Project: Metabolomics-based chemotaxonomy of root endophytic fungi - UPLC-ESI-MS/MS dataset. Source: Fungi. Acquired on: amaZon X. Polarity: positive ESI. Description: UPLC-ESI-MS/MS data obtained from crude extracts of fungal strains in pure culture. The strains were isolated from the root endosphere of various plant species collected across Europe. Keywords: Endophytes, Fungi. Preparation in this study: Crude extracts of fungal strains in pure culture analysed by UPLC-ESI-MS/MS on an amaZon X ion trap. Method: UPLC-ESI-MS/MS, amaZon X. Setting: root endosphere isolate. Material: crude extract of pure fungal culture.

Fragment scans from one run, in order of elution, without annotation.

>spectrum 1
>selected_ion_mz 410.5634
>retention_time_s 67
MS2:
134.127  6, 162.107  31, 163.049  5, 190.071  76, 191.029  7, 283.152  100, 284.141  31, 285.169  3
288.300  5, 289.056  31, 289.906  4, 312.140  3, 334.112  3, 335.115  3
END

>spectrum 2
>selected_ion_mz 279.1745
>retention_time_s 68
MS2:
149.099  21, 175.125  13, 201.024  41, 218.987  100, 220.076  38, 235.079  25, 236.744  13, 236.900  14
243.085  24, 245.166  26, 250.303  12, 252.230  23, 260.056  13, 261.050  20
END

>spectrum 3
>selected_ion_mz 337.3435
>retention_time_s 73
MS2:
115.050  6, 143.095  25, 189.026  66, 190.044  6, 205.075  100, 206.092  14, 221.063  20, 231.026  20
232.082  5, 249.016  27, 250.100  7, 267.035  75, 268.059  13, 319.011  4
END

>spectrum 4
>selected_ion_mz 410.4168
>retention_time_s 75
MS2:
134.129  7, 162.117  35, 163.115  4, 190.020  75, 191.019  4, 283.143  100, 284.151  28, 285.143  5
288.119  2, 289.063  29, 289.900  3, 312.252  3, 395.117  3
END

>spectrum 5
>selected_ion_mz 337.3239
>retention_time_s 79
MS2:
115.076  3, 143.060  25, 189.035  75, 190.069  6, 203.091  3, 205.091  100, 206.114  12, 221.060  13
231.042  24, 232.037  5, 249.036  25, 249.988  4, 267.035  90, 268.047  15
END

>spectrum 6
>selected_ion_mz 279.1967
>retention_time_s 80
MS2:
149.106  11, 150.084  8, 161.149  11, 200.977  22, 207.067  14, 219.031  100, 220.058  23, 243.065  13
259.866  10, 260.096  9, 261.021  16, 262.108  11, 262.868  11, 263.144  16
END

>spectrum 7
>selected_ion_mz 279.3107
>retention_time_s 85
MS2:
162.209  7, 189.897  8, 200.943  19, 214.107  11, 219.055  100, 220.034  13, 221.140  9, 235.086  11
245.223  10, 250.210  7, 260.011  13, 260.865  10, 263.196  38, 276.805  9
END

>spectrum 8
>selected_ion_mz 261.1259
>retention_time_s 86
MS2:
107.145  7, 136.114  100, 137.179  12, 144.075  7, 147.051  18, 155.074  10, 197.038  9, 216.015  13
233.036  59, 237.890  8, 241.015  8, 241.980  11, 244.959  11, 251.934  10
END

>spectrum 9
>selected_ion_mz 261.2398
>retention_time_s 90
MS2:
105.135  12, 136.070  96, 137.112  25, 146.991  12, 160.147  12, 167.084  11, 183.084  12, 201.959  18
203.866  34, 216.051  32, 233.044  100, 240.116  15, 242.835  15, 244.070  16
END

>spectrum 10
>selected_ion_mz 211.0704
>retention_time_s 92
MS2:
121.084  30, 138.176  38, 152.977  93, 157.022  39, 163.053  41, 165.022  39, 165.990  34, 170.063  86
181.154  100, 183.137  77, 191.058  38, 191.819  33, 193.029  40, 193.963  46
END

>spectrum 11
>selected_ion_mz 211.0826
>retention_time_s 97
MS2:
114.116  12, 120.959  14, 132.991  15, 145.022  21, 153.147  14, 170.081  100, 175.062  13, 179.960  12
181.032  14, 183.991  18, 191.100  32, 191.965  18, 193.029  17, 194.105  47
END

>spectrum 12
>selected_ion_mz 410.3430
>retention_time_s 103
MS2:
134.119  9, 162.117  25, 163.073  3, 190.059  67, 191.000  2, 283.145  100, 284.141  16, 289.063  29
289.983  3, 312.162  2, 365.035  3, 366.181  3, 379.272  5, 383.449  2
END

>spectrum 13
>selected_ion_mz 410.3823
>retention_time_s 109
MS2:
134.162  5, 162.073  39, 163.056  5, 190.037  59, 191.075  7, 283.168  100, 284.179  18, 285.243  4
288.737  13, 289.104  26, 289.775  3, 290.076  5, 312.126  7, 383.231  5
END

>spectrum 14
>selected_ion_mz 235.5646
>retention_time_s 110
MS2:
117.992  11, 147.115  7, 158.045  13, 175.103  7, 177.159  13, 188.994  40, 189.943  29, 191.063  11
195.834  6, 207.014  14, 211.184  8, 213.849  16, 217.074  100, 218.079  21
END

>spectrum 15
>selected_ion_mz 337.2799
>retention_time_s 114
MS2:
115.090  7, 143.046  25, 189.044  78, 190.035  5, 205.058  100, 206.074  20, 221.057  16, 231.083  36
232.030  4, 249.045  33, 250.022  7, 267.041  78, 268.044  13, 319.060  5
END

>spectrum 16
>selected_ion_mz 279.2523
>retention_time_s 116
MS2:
165.021  13, 201.034  49, 218.980  100, 220.010  36, 220.834  12, 233.008  13, 239.022  9, 245.178  26
247.928  10, 251.116  16, 257.883  14, 260.158  18, 261.050  15, 263.234  11
END

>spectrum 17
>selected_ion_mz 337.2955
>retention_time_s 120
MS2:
143.049  26, 144.062  5, 189.026  85, 190.018  8, 203.087  5, 205.085  100, 206.095  20, 221.095  17
222.168  5, 231.048  28, 232.066  7, 249.034  37, 267.079  87, 268.062  11
END

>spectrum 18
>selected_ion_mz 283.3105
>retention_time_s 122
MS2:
123.070  6, 133.067  100, 134.046  22, 135.085  9, 149.170  6, 177.081  57, 185.945  6, 195.100  13
239.114  15, 247.215  49, 248.161  10, 263.993  7, 265.197  56, 266.165  11
END

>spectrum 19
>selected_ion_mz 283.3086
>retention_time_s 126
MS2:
110.935  4, 133.083  100, 134.109  17, 150.195  7, 151.067  6, 163.151  7, 165.179  4, 177.078  95
195.050  20, 221.117  9, 239.061  21, 247.240  32, 264.039  4, 265.151  39
END

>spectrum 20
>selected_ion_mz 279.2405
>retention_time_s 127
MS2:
133.161  14, 147.068  13, 173.136  22, 201.022  37, 205.036  17, 206.984  16, 219.000  100, 220.021  24
232.098  16, 245.216  26, 259.957  12, 260.963  32, 261.993  30, 264.866  12
END

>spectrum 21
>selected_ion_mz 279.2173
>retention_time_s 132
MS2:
149.036  11, 166.053  11, 200.984  28, 206.053  11, 215.074  9, 219.031  100, 219.962  20, 227.022  19
234.960  8, 245.162  16, 259.756  10, 260.063  21, 261.062  22, 261.884  10
END

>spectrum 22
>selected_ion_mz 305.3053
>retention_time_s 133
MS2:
162.120  16, 187.959  23, 193.050  22, 199.084  14, 204.834  12, 236.891  16, 237.057  12, 248.026  13
275.050  24, 280.745  100, 281.871  15, 282.898  33, 287.044  18, 288.017  26
END

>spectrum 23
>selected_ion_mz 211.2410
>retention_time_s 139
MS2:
111.110  21, 139.083  10, 147.020  8, 152.178  26, 165.959  31, 169.995  79, 175.170  9, 181.116  23
183.025  100, 183.804  14, 190.865  19, 191.954  60, 193.054  28, 194.022  33
END

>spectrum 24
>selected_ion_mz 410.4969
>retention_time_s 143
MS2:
134.159  4, 162.074  19, 190.062  59, 190.995  8, 283.130  100, 284.136  27, 288.102  6, 288.305  3
289.091  22, 289.982  5, 336.142  4, 338.062  3, 383.268  3, 392.088  4
END

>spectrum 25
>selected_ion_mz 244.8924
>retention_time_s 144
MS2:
102.073  24, 120.074  73, 144.126  25, 171.929  14, 173.120  17, 184.188  26, 202.022  19, 206.978  23
215.059  100, 217.089  65, 218.194  15, 224.834  15, 227.021  21, 228.066  36
END

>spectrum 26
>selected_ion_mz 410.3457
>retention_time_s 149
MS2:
134.060  7, 162.062  23, 163.136  5, 190.043  56, 191.079  5, 283.136  100, 284.114  14, 288.904  21
289.084  11, 312.234  3, 336.151  2, 383.191  3, 390.839  2, 391.237  3
END

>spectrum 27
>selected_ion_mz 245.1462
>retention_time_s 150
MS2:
120.088  72, 135.053  8, 180.022  12, 183.897  10, 186.202  9, 204.085  13, 215.040  22, 216.123  13
217.065  100, 220.931  12, 222.241  11, 226.172  17, 227.019  12, 228.977  14
END

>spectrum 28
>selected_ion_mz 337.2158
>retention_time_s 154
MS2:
115.082  3, 143.081  34, 144.089  3, 189.052  70, 190.115  9, 205.077  100, 206.101  19, 221.046  13
231.025  31, 232.083  4, 249.022  30, 250.055  5, 267.034  72, 268.009  7
END

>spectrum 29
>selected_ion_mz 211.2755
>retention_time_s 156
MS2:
138.053  18, 139.960  17, 151.120  22, 154.865  7, 155.119  15, 166.116  11, 166.990  7, 170.092  100
183.174  84, 186.052  7, 190.803  12, 193.147  22, 195.178  15, 195.834  10
END

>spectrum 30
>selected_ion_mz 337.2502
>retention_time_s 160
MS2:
115.134  6, 143.061  32, 189.045  86, 190.016  9, 193.063  4, 205.056  100, 206.082  20, 221.054  18
231.037  34, 232.026  5, 249.060  33, 250.062  5, 267.054  88, 268.005  12
END

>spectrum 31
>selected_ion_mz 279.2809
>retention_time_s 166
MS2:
177.084  14, 180.209  12, 195.178  9, 201.016  11, 205.039  10, 219.046  100, 219.970  23, 231.022  11
234.034  10, 234.937  13, 237.150  13, 260.124  15, 261.177  27, 261.965  15
END

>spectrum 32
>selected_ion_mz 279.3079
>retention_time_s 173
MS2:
109.144  10, 196.959  10, 200.965  19, 209.084  10, 219.029  100, 219.988  9, 234.029  15, 235.142  14
243.120  13, 245.152  15, 250.178  16, 260.080  21, 261.968  10, 263.179  26
END

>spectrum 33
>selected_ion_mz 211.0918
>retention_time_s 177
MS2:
127.113  6, 133.161  10, 151.090  14, 153.084  9, 163.116  6, 175.061  9, 181.111  100, 181.981  10
191.135  13, 191.803  7, 192.078  7, 193.012  22, 193.205  8, 194.087  10
END

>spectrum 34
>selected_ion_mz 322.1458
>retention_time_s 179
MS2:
176.016  19, 189.968  27, 206.860  24, 219.996  95, 233.972  25, 264.020  16, 264.963  34, 275.875  17
278.035  100, 292.029  19, 298.856  26, 299.113  19, 303.135  48, 304.956  26
END

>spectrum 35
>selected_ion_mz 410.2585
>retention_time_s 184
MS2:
134.072  12, 162.069  29, 190.024  57, 191.086  7, 283.155  100, 284.109  21, 288.280  4, 289.008  22
312.170  6, 323.924  3, 336.113  6, 347.068  3, 391.292  5, 402.711  3
END

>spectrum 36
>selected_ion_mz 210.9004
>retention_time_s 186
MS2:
125.053  37, 135.045  38, 151.162  81, 153.142  59, 163.115  36, 175.027  23, 180.927  42, 181.105  74
191.139  100, 192.156  55, 193.002  49, 193.898  23, 195.084  50, 200.053  63
END

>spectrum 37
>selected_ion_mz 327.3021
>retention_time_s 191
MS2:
133.093  100, 134.124  6, 177.072  36, 178.143  2, 221.115  13, 239.105  13, 265.053  2, 283.131  12
309.072  7
END

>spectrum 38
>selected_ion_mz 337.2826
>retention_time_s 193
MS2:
143.059  18, 189.026  65, 190.070  6, 203.081  4, 205.064  100, 206.053  10, 221.040  14, 231.054  25
249.066  42, 250.007  7, 267.026  83, 268.078  15, 319.077  6, 320.044  5
END

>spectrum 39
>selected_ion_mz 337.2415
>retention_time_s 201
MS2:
115.114  4, 143.062  29, 189.022  66, 190.078  6, 193.137  5, 203.095  6, 205.064  100, 206.058  17
221.077  15, 231.058  24, 249.030  31, 267.047  80, 268.015  13, 319.059  4
END

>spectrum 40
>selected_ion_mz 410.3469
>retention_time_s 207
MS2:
134.170  7, 162.061  36, 163.043  6, 190.057  58, 191.044  5, 283.151  100, 284.153  18, 289.075  30
337.098  4, 364.998  8, 373.167  4, 391.113  10, 392.165  8, 393.289  4
END

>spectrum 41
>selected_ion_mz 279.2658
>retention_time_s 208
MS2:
137.084  26, 158.956  27, 201.041  30, 201.961  20, 204.851  23, 218.965  100, 220.014  36, 233.959  28
234.965  20, 243.143  29, 245.125  24, 250.145  21, 260.042  33, 261.069  76
END

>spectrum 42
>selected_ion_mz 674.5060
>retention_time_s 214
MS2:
244.095  27, 245.094  3, 504.172  100, 505.144  28, 506.148  6
END

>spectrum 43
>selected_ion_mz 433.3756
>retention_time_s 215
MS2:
201.082  17, 266.147  17, 287.045  17, 298.065  14, 318.125  18, 362.203  19, 373.042  22, 398.110  17
413.842  18, 414.180  34, 415.180  100, 415.853  19, 416.129  20, 427.496  30
END

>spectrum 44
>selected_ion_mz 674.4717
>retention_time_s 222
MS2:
244.130  20, 423.064  27, 431.153  9, 470.968  9, 504.121  100, 505.149  40, 610.999  12, 611.855  10
620.188  9, 627.011  13, 655.068  11, 656.092  23, 656.531  11, 657.057  26
END

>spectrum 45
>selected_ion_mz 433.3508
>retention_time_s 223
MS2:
271.730  6, 299.999  10, 354.914  6, 374.939  8, 376.199  6, 379.177  10, 397.162  16, 398.124  9
401.162  9, 414.141  21, 415.149  100, 416.093  12, 416.275  8, 417.051  15
END

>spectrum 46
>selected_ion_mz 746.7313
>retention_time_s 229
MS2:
488.184  4, 682.244  100, 683.246  33, 684.270  12
END

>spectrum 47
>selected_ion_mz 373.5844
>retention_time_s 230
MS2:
167.022  28, 195.028  25, 217.137  26, 226.145  27, 231.034  12, 244.117  100, 245.116  13, 259.071  83
260.053  9, 261.022  9, 336.397  17, 341.664  14, 355.975  24, 357.013  26
END

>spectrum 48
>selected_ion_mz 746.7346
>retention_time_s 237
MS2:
226.125  4, 244.091  3, 428.188  7, 488.246  4, 682.262  100, 683.233  34, 684.254  10
END

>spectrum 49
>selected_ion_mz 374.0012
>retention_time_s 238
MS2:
177.144  31, 215.177  22, 242.000  29, 244.110  100, 259.057  73, 260.001  23, 311.002  39, 331.042  75
342.178  23, 354.168  55, 355.091  88, 355.993  77, 357.052  82, 363.077  33
END

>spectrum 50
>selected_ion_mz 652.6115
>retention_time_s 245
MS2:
227.090  5, 244.108  73, 245.123  10, 381.245  3, 409.217  11, 410.034  11, 440.175  100, 441.167  21
442.165  5
END

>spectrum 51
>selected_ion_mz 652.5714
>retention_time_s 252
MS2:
227.076  5, 244.102  76, 245.069  10, 381.190  4, 409.232  8, 410.167  3, 440.177  100, 441.177  23
633.848  2, 635.195  3
END

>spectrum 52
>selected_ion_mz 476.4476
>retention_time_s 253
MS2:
223.090  2, 255.950  2, 315.055  3, 414.102  2, 415.160  2, 439.152  2, 441.278  2, 443.162  4
457.186  11, 458.144  6, 459.210  100, 460.171  22, 461.212  4
END

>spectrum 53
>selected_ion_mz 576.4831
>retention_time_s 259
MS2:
183.141  20, 211.140  33, 223.119  7, 251.125  59, 252.087  5, 326.170  88, 327.229  13, 433.231  7
439.207  7, 461.217  100, 462.205  29, 463.202  4, 558.290  7, 559.247  5
END

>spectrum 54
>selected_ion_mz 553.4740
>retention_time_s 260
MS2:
211.168  29, 229.122  51, 308.112  25, 309.141  76, 325.130  100, 326.181  49, 343.121  47, 440.129  63
441.226  26, 491.281  23, 533.384  31, 534.232  18, 536.202  25, 537.102  20
END

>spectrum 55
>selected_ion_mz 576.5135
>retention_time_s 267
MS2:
183.197  16, 184.135  8, 211.118  34, 223.106  9, 251.125  46, 326.181  70, 327.153  15, 433.209  7
439.229  8, 461.220  100, 462.258  25, 463.239  7, 559.160  9, 561.201  20
END

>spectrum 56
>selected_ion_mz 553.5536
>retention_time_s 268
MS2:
244.105  39, 325.158  56, 343.091  48, 440.103  49, 473.082  61, 489.066  71, 491.034  66, 492.284  33
528.830  41, 534.056  91, 535.121  100, 535.893  97, 536.152  58, 537.145  95
END

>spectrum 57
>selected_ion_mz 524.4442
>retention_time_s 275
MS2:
169.135  14, 197.089  19, 310.098  5, 312.128  65, 313.149  10, 326.096  3, 381.233  16, 382.295  3
409.230  100, 410.207  24, 411.209  3, 454.043  3, 505.147  5, 514.155  4
END

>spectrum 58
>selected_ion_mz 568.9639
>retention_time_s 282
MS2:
213.083  11, 228.222  6, 230.058  100, 231.093  8, 329.142  22, 356.022  7, 387.960  11, 440.142  8
454.245  6, 509.366  6, 532.326  6, 551.169  9, 552.121  6, 554.053  6
END

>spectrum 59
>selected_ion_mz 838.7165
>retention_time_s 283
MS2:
337.188  10, 365.192  13, 366.170  4, 577.222  19, 578.182  6, 581.254  3, 591.226  2, 594.225  100
595.199  28, 596.252  2, 609.193  26, 610.206  7, 821.284  22, 822.300  8
END

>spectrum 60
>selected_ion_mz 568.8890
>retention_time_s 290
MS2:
230.037  100, 329.185  71, 501.096  41, 523.164  85, 536.139  44, 537.167  49, 545.119  89, 545.638  53
549.251  73, 550.130  78, 552.156  61, 558.160  40, 558.651  38, 567.224  99
END

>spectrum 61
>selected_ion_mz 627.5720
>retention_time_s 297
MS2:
229.141  21, 286.084  2, 337.161  4, 365.217  2, 383.175  100, 384.155  19, 385.150  3, 399.152  4
609.218  3
END

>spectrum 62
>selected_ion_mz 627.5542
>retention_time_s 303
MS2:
229.138  25, 230.062  3, 286.093  3, 337.149  3, 365.133  3, 383.189  100, 384.186  19, 385.139  3
512.220  2, 527.659  3, 528.161  6, 609.080  4, 610.079  3
END

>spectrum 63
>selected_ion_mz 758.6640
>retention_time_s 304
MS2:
344.138  30, 345.159  3, 588.202  100, 589.165  29, 590.172  4, 641.261  3, 740.277  4
END

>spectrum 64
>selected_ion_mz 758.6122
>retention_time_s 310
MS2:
344.159  33, 345.146  4, 415.168  2, 588.206  100, 589.165  33, 641.262  5, 712.216  3, 738.268  4
739.130  2, 740.069  2, 740.312  4, 741.278  5, 747.739  3, 756.355  2
END

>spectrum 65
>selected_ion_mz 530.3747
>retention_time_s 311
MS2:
229.169  100, 230.120  16, 302.106  51, 371.228  16, 376.182  40, 377.147  11, 399.164  10, 420.209  11
439.263  9, 494.934  9, 511.221  11, 512.257  11, 513.185  14, 514.172  10
END

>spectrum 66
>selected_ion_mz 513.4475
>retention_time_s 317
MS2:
148.057  2, 171.151  5, 199.134  7, 245.079  100, 246.098  11, 355.151  7, 356.152  7, 373.117  43
374.156  9, 414.162  40, 415.116  4, 486.101  9
END

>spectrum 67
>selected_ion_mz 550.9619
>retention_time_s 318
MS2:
213.078  6, 217.123  5, 230.086  48, 231.126  5, 245.087  11, 263.148  5, 419.652  6, 435.269  10
479.210  16, 497.218  29, 498.277  7, 507.161  100, 508.175  29, 509.214  9
END

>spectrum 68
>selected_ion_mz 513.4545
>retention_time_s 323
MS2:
199.157  6, 245.084  100, 246.075  9, 344.132  51, 345.168  5, 355.094  6, 356.107  8, 373.146  49
374.096  12, 414.179  32, 415.190  6, 494.208  4, 495.258  5, 496.218  7
END

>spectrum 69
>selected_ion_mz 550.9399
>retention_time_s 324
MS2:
230.096  61, 230.956  12, 245.060  15, 420.243  11, 436.285  8, 471.169  10, 479.204  23, 489.094  9
497.204  28, 507.205  100, 508.199  41, 509.190  12, 533.192  13, 542.086  11
END

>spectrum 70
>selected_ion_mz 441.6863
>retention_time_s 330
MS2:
203.011  23, 204.987  28, 285.121  58, 286.115  8, 287.059  34, 288.026  12, 305.063  10, 381.298  5
382.991  5, 406.209  6, 419.212  6, 423.235  20, 425.189  100, 426.160  12
END

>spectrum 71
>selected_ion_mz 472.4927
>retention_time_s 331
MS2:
219.179  28, 291.054  38, 292.062  100, 296.046  23, 318.022  27, 336.076  22, 345.993  86, 352.073  26
364.053  40, 378.105  37, 392.056  92, 393.041  31, 453.158  22, 455.161  33
END

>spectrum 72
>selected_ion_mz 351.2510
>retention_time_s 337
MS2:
305.048  39, 306.032  8, 315.001  4, 333.015  100, 333.981  21
END

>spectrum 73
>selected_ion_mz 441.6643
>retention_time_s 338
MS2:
205.015  12, 230.146  14, 267.072  13, 285.081  42, 287.055  19, 405.233  24, 407.224  13, 412.280  25
422.198  39, 423.232  79, 424.081  30, 424.289  18, 425.220  100, 426.191  15
END

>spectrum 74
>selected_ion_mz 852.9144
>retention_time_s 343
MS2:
398.328  16, 399.363  8, 400.368  6, 706.398  63, 707.404  100, 708.396  28
END

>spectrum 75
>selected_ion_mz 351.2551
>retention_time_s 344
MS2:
305.021  30, 306.000  5, 315.093  3, 333.020  100, 334.023  24
END

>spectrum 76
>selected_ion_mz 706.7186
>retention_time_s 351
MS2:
398.337  35, 399.320  17, 400.320  8, 462.116  9, 520.178  8, 560.323  100, 561.293  26, 652.093  9
657.678  9, 687.298  18, 688.038  10, 690.362  8, 696.431  10, 698.365  11
END

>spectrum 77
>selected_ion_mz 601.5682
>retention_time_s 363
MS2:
273.135  9, 335.171  11, 353.217  8, 441.139  7, 485.153  7, 523.207  20, 527.237  24, 541.195  53
542.253  19, 569.199  100, 570.234  38, 571.238  8, 583.191  24, 584.170  8
END

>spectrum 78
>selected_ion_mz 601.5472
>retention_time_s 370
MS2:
441.206  30, 455.282  20, 485.186  19, 523.197  41, 527.229  32, 541.200  100, 542.219  35, 543.198  16
567.208  41, 569.217  100, 570.201  40, 583.150  54, 584.208  18, 585.207  21
END

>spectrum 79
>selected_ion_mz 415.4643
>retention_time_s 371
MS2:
175.117  22, 191.187  9, 205.098  12, 209.121  32, 215.122  18, 233.143  57, 267.134  10, 357.158  12
378.233  10, 379.117  23, 396.182  22, 397.162  100, 398.121  11, 399.102  9
END

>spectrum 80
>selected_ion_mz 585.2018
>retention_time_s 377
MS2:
353.162  10, 355.174  11, 356.207  2, 360.153  6, 437.201  5, 439.243  5, 523.260  9, 524.308  3
525.231  100, 526.213  32, 527.230  8
END

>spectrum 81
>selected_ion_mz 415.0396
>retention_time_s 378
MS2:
173.162  3, 175.159  8, 191.125  6, 197.147  9, 209.155  10, 215.156  6, 233.084  7, 339.111  6
357.127  12, 379.142  6, 380.152  4, 395.165  7, 397.166  100, 398.150  16
END

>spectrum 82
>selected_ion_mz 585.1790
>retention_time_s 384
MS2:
353.177  22, 355.178  6, 360.161  20, 361.234  6, 455.143  3, 523.256  50, 524.186  18, 525.221  100
526.218  34, 527.204  6, 565.221  6, 566.216  8, 567.199  7, 568.165  4
END

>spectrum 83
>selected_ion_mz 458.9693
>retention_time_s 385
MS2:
265.118  10, 277.078  9, 283.134  17, 295.137  11, 301.152  9, 387.230  10, 403.202  17, 421.221  38
422.172  9, 423.257  31, 439.192  100, 440.206  38, 441.245  52, 442.180  15
END

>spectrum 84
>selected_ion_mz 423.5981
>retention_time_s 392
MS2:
143.067  15, 169.071  28, 187.021  39, 203.072  22, 263.096  14, 281.109  16, 283.160  14, 339.123  14
341.185  21, 387.236  21, 404.209  22, 405.228  100, 406.221  42, 407.238  31
END

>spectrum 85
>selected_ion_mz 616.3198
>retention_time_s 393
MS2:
287.045  13, 319.979  19, 366.113  23, 368.038  100, 369.064  21, 384.074  80, 410.084  19, 452.117  21
538.129  23, 556.163  23, 581.202  35, 597.220  24, 598.158  33, 599.200  37
END

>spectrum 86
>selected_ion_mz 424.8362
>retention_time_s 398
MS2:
203.033  4, 205.032  11, 273.095  100, 274.089  11, 343.103  3, 355.181  4, 379.294  2, 389.254  3
405.217  11, 406.214  4, 407.231  11, 408.233  3
END

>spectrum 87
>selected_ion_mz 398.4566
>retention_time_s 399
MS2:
143.057  39, 147.079  37, 157.114  100, 159.190  49, 244.122  65, 253.125  80, 327.279  85, 378.158  42
379.192  91, 380.236  59, 381.230  66, 382.318  38, 383.255  98, 396.265  33
END

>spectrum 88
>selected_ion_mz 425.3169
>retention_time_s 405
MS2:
205.027  8, 239.123  5, 265.105  7, 269.161  6, 273.069  100, 274.110  13, 281.089  6, 283.051  5
337.142  6, 389.221  12, 405.263  10, 406.260  16, 407.206  45, 408.202  12
END

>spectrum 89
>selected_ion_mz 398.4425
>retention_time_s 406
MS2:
175.064  20, 197.102  18, 210.160  25, 217.094  40, 244.052  52, 311.051  25, 337.161  40, 353.101  52
355.107  21, 361.047  20, 371.012  19, 379.152  100, 380.185  51, 381.135  39
END

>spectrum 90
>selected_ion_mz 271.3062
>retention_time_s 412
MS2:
134.896  22, 147.139  38, 166.928  47, 177.053  93, 187.053  46, 214.905  30, 215.067  38, 225.928  22
234.053  31, 249.000  27, 251.198  86, 255.038  55, 255.276  100, 261.085  29
END

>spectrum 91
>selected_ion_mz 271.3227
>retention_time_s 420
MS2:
149.072  13, 151.060  15, 157.085  10, 187.192  15, 188.210  9, 200.178  13, 213.149  12, 215.053  9
217.179  35, 228.116  17, 235.147  14, 252.089  43, 252.314  17, 253.162  100
END
